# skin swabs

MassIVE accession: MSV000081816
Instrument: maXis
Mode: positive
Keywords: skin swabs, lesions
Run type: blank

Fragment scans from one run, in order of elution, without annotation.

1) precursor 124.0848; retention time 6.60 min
124.0845 100
124.0352 33
123.1167 20
123.0873 15

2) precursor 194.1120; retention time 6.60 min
152.9395 100
83.0191 77
133.9690 53
153.9766 50

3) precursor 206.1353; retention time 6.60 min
206.1351 100
161.0820 13
170.1216 9
76.0770 9
188.1212 7
189.1229 7
189.1043 6
102.0508 6

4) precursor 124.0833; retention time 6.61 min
124.0839 100
82.0169 13
121.9638 12
95.0641 7

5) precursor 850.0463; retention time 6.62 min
808.0060 100
850.0417 52
810.0192 49
819.5183 49
319.9393 35
348.9645 33
766.9246 32
297.9009 31
193.0470 30
124.1528 29
298.9209 27
718.9761 27
688.0755 25
812.1159 24
451.9271 23
789.0855 23
787.9101 22
329.2015 21
770.9481 21
840.3546 18
626.1825 17
746.2435 17

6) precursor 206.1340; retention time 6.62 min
206.1366 100
188.1325 44
102.0528 42
177.1115 21
188.1112 21
170.1133 17
105.0283 17

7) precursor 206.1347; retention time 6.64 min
206.1350 100
102.0535 17
188.1272 9
74.9549 2

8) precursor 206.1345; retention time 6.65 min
206.1352 100
188.1239 15
189.1284 10
170.1090 9
109.0513 3

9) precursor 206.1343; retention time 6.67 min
206.1368 100
170.1130 22
80.9483 11
188.1266 9
148.0914 9

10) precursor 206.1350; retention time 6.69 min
206.1352 100
170.1197 12
149.1330 12
188.1212 9
107.0938 6

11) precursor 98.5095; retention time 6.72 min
87.0029 100

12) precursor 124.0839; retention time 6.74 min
124.0854 100
115.9600 11
113.9606 9
